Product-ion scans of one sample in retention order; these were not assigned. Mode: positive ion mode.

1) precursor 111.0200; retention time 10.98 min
# M/Z, Height [%]
74.9391, 8
88.0045, 37
96.0122, 7
97.0094, 100
98.0086, 19
100.0106, 31
102.9546, 9
105.8821, 16
106.0146, 69
109.0169, 37

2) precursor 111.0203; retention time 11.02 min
# M/Z, Height [%]
83.9967, 24
88.0106, 18
97.0120, 44
98.0060, 37
100.0121, 25
105.0110, 17
105.9544, 8
106.0143, 100
109.0156, 27

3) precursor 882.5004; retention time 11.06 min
# M/Z, Height [%]
142.9460, 7
161.0993, 5
163.0227, 5
246.9052, 9
283.0183, 45
284.0037, 9
284.9968, 5
303.9839, 15
305.9786, 95
306.9764, 14
307.9861, 7
313.2685, 10
366.1725, 6
465.2447, 11
493.6529, 5
577.5107, 6
599.5029, 13
621.5068, 7
623.5004, 9
625.5151, 19
782.5550, 5
793.4760, 28
795.4628, 5
861.5412, 7
862.5209, 5
870.3439, 6
880.5226, 28
882.4931, 100

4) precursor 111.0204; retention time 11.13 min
# M/Z, Height [%]
77.9971, 9
82.0511, 12
83.9823, 9
88.0056, 27
97.0094, 100
100.0196, 10
106.0188, 14
109.0168, 18

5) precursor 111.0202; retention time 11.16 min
# M/Z, Height [%]
83.9965, 11
88.0054, 67
96.0106, 11
97.0088, 100
97.0845, 11
100.0112, 22
106.0126, 16
109.0217, 23

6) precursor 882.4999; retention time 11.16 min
# M/Z, Height [%]
86.0969, 8
208.0025, 9
228.8906, 17
268.0109, 8
283.0180, 74
284.0052, 20
303.9844, 8
305.9817, 100
306.9820, 21
307.9861, 8
339.2940, 10
433.3151, 8
465.2341, 18
509.2065, 20
573.4960, 8
577.2838, 8
599.4974, 8
601.5076, 9
622.5054, 9
625.5255, 25
626.5181, 13
699.5399, 11
793.4724, 23
794.5078, 10
861.5124, 18
862.5184, 8
880.5046, 45
882.5095, 65

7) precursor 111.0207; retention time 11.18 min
# M/Z, Height [%]
88.0038, 77
89.0037, 13
94.0657, 5
97.0086, 100
98.0041, 11
100.0145, 18
101.9508, 8
106.0143, 16
109.0199, 22

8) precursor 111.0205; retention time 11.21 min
# M/Z, Height [%]
78.9999, 8
88.0041, 21
97.0098, 100
98.0081, 33
101.0115, 16
106.0142, 28
109.0174, 56
111.0216, 17

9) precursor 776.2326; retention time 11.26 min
# M/Z, Height [%]
146.9790, 13
149.0462, 17
167.0534, 14
184.0753, 38
223.0618, 45
225.0415, 64
267.0040, 20
281.0517, 56
282.0545, 17
285.0077, 35
297.0879, 23
299.0606, 63
299.1000, 13
301.0593, 12
355.0711, 83
356.0588, 22
357.0728, 27
359.0287, 64
371.0988, 100
372.1001, 17
373.0880, 23
415.0412, 14
429.0847, 38
445.1208, 49
447.1260, 19
723.4820, 15
772.6322, 18
776.2285, 31

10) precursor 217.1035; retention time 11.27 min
# M/Z, Height [%]
80.9474, 7
92.8995, 4
151.9370, 7
174.9548, 6
176.0625, 7
176.9478, 8
192.9656, 5
193.9520, 6
194.9629, 8
199.0966, 8
217.1044, 100

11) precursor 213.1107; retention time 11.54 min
# M/Z, Height [%]
97.0911, 7
130.0864, 100
131.0895, 12
133.0765, 6
168.0746, 7
195.1287, 11
213.1123, 95

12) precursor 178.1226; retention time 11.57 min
# M/Z, Height [%]
116.9710, 10
135.9274, 6
138.9036, 5
155.0297, 11
158.0710, 8
178.1204, 100

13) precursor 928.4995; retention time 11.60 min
# M/Z, Height [%]
125.0213, 6
131.0843, 6
146.9802, 7
184.0723, 100
286.9834, 14
305.9776, 13
577.5290, 7
600.7155, 6
696.4740, 6
749.5046, 6
756.5394, 14
756.5835, 9
760.5914, 21
761.5799, 10
762.5916, 9
782.5770, 14
783.5676, 13
809.5710, 7
843.5443, 7
844.0671, 11
882.4738, 10
883.4894, 7
924.0045, 9
924.4885, 6
924.5480, 6
925.5048, 6
925.6028, 11
925.7332, 6

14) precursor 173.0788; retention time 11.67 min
# M/Z, Height [%]
128.1068, 9
133.0735, 5
133.9299, 8
148.9775, 9
151.9396, 8
173.0779, 100

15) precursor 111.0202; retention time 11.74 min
# M/Z, Height [%]
78.9942, 14
88.0031, 83
93.0438, 10
97.0079, 100
100.0137, 34
104.9192, 19
106.0148, 41
109.0165, 24

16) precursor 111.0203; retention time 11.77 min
# M/Z, Height [%]
88.0029, 18
97.0101, 45
100.0117, 24
106.0145, 100
107.0114, 8
108.0133, 10

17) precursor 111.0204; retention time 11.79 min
# M/Z, Height [%]
88.0032, 18
89.0011, 8
97.0094, 100
98.0088, 20
100.0120, 11
106.0128, 17
109.0157, 45
111.0204, 8

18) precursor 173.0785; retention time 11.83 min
# M/Z, Height [%]
116.1056, 5
121.0658, 6
128.1034, 10
149.9456, 6
173.0784, 100

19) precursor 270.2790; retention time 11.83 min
# M/Z, Height [%]
80.9476, 9
82.9448, 7
108.0907, 10
145.1390, 7
209.1215, 8
215.1432, 18
225.1122, 11
252.1789, 7
258.9401, 6
270.2816, 100

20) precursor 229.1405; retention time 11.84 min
# M/Z, Height [%]
117.9744, 5
118.9651, 4
119.9524, 5
119.9757, 7
133.9738, 6
148.0890, 8
158.9980, 9
163.9552, 8
176.8755, 6
181.1238, 6
187.9809, 13
190.1017, 8
197.9260, 3
210.8161, 5
211.1304, 12
229.1407, 100

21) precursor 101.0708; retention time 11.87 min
# M/Z, Height [%]
100.0173, 8
100.0752, 27
100.9950, 4
101.0709, 100

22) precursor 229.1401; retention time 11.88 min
# M/Z, Height [%]
119.9720, 7
149.0786, 9
153.1311, 8
169.9913, 10
187.0734, 17
211.1245, 11
212.1296, 11
229.1416, 100

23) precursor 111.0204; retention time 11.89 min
# M/Z, Height [%]
78.9980, 13
88.0045, 47
97.0094, 100
98.0088, 23
99.0098, 10
106.0160, 68
107.0008, 10
107.0147, 10
108.8605, 5
109.0074, 10
111.0189, 13

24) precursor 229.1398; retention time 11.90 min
# M/Z, Height [%]
97.0992, 13
119.9701, 8
120.9749, 8
126.0623, 9
131.9661, 11
142.9935, 13
144.9893, 5
153.1339, 14
167.0658, 6
181.9733, 8
187.0508, 8
188.1204, 7
193.1599, 8
204.9959, 20
211.1249, 25
212.1191, 9
229.1395, 100

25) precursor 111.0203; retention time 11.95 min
# M/Z, Height [%]
87.0042, 16
88.0026, 13
97.0100, 100
100.0113, 24
106.0152, 64
107.0165, 11

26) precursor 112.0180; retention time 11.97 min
# M/Z, Height [%]
79.9973, 22
88.0044, 34
88.0698, 8
89.0023, 15
97.0099, 85
98.0061, 43
100.0126, 27
101.0090, 8
106.0146, 100
107.0087, 11
109.0156, 17
110.0182, 23

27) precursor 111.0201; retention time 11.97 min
# M/Z, Height [%]
77.9962, 19
87.0035, 23
88.0049, 73
89.0009, 9
96.0056, 21
97.0091, 94
100.0116, 36
100.0289, 29
106.0142, 100

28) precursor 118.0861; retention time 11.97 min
# M/Z, Height [%]
115.9642, 8
118.0869, 100

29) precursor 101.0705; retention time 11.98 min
# M/Z, Height [%]
89.0051, 1
90.0024, 3
101.0709, 100

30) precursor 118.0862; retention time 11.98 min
# M/Z, Height [%]
116.9653, 29
117.8691, 12
117.9766, 9
118.0623, 9
118.0854, 100
118.1244, 7

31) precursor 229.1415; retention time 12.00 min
# M/Z, Height [%]
118.9654, 5
121.9723, 6
147.9825, 5
149.0944, 5
160.9980, 4
163.9612, 3
164.9584, 3
186.9810, 20
187.9882, 5
189.1019, 5
190.0990, 4
210.1497, 3
211.1261, 16
212.0840, 3
229.1421, 100

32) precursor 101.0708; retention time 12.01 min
# M/Z, Height [%]
89.0025, 4
101.0702, 100

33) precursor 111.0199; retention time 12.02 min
# M/Z, Height [%]
83.0604, 13
88.0044, 34
89.0013, 10
96.0119, 30
97.0093, 100
99.0008, 13
99.0752, 18
100.0142, 24
106.0143, 31
109.0193, 19
111.0225, 16

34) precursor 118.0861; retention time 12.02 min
# M/Z, Height [%]
116.9679, 13
117.9573, 7
117.9782, 11
118.0862, 100

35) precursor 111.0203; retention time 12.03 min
# M/Z, Height [%]
78.9947, 18
87.0037, 9
88.0041, 36
93.0029, 14
97.0091, 100
98.0066, 9
99.9710, 8
100.0158, 11
106.0127, 17
107.0142, 8
109.0172, 27

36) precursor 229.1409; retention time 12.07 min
# M/Z, Height [%]
82.0725, 7
95.0498, 11
98.0248, 11
131.9683, 5
142.9899, 10
143.9749, 9
149.1328, 14
169.0848, 9
181.0750, 11
204.0151, 7
213.1226, 12
213.1580, 9
214.1142, 10
229.1422, 100

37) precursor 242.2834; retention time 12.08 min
# M/Z, Height [%]
85.1029, 12
102.0874, 9
107.0592, 5
133.9737, 19
175.9976, 6
179.9791, 6
188.1162, 6
196.1341, 5
242.2795, 100

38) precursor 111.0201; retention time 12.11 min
# M/Z, Height [%]
74.9369, 47
88.0045, 60
97.0076, 83
98.0084, 96
106.0121, 100
107.0127, 47
109.0163, 75

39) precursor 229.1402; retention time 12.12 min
# M/Z, Height [%]
137.9824, 6
139.1127, 5
141.9791, 7
142.9946, 6
148.0870, 9
163.9660, 6
186.9773, 7
188.1201, 7
189.1122, 15
200.9705, 7
205.0140, 5
211.1210, 4
211.1536, 8
229.1417, 100

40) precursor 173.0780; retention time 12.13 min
# M/Z, Height [%]
130.0579, 10
133.9333, 26
151.9401, 5
173.0757, 100

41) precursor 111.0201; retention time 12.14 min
# M/Z, Height [%]
87.0051, 9
88.0059, 32
89.0013, 10
97.0086, 100
97.0571, 13
98.0073, 8
106.0147, 61
109.0183, 18

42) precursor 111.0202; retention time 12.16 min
# M/Z, Height [%]
88.0025, 17
92.9999, 12
96.0088, 29
97.0103, 100
98.0055, 17
100.0103, 24
106.0136, 72
109.0194, 20

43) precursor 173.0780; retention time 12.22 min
# M/Z, Height [%]
95.8957, 6
127.1294, 8
133.9230, 6
173.0773, 100

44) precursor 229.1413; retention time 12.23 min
# M/Z, Height [%]
90.9746, 12
115.0869, 10
119.9738, 30
145.9509, 26
146.9482, 10
148.0839, 10
159.9501, 8
162.9896, 8
165.9562, 5
168.0704, 10
175.1295, 12
181.9614, 7
182.0517, 14
183.9686, 8
186.9827, 8
189.1044, 7
214.0834, 9
229.1390, 100

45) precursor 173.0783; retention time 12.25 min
# M/Z, Height [%]
130.0628, 6
131.9920, 7
146.0663, 5
149.9386, 11
155.0985, 9
158.0693, 12
169.9559, 10
173.0780, 100

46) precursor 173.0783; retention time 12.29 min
# M/Z, Height [%]
87.0429, 4
128.0628, 4
131.9311, 5
133.9274, 6
135.9295, 6
173.0775, 100

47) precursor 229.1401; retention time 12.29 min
# M/Z, Height [%]
80.9451, 5
95.9241, 15
95.9726, 4
97.1029, 8
120.9795, 5
124.9357, 6
133.0989, 8
145.9525, 6
149.0682, 7
163.9623, 6
165.9599, 6
186.9826, 8
188.9068, 7
189.1170, 7
200.9706, 9
211.1318, 9
212.0149, 4
229.1387, 100

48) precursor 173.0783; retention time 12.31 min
# M/Z, Height [%]
130.0620, 8
131.9259, 3
149.9639, 5
151.9277, 4
173.0768, 100

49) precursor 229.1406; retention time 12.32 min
# M/Z, Height [%]
80.9504, 6
119.9729, 6
142.9911, 5
145.9525, 4
154.0537, 6
162.0145, 6
163.9697, 6
168.0399, 6
169.1270, 6
175.1462, 4
181.9769, 4
186.9808, 9
187.9799, 3
188.1107, 5
210.1819, 7
211.1296, 6
214.1111, 6
229.1417, 100

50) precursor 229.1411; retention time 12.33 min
# M/Z, Height [%]
80.9470, 4
118.9648, 3
123.1190, 9
141.9865, 4
153.1376, 5
161.1030, 7
163.9640, 10
169.9861, 4
170.1387, 8
173.0793, 8
181.9765, 12
182.8948, 4
186.9797, 14
210.8243, 8
211.1089, 5
211.1323, 4
212.1719, 4
229.1405, 100

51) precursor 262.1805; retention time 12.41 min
# M/Z, Height [%]
82.9428, 65
113.0349, 73
116.9687, 89
179.1089, 54
189.0925, 62
194.8679, 81
202.1389, 35
204.0058, 100
220.8563, 78
233.9001, 46
247.1555, 65
252.9077, 65

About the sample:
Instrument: maXis
Run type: blank
Data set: CalTech murine model autism study
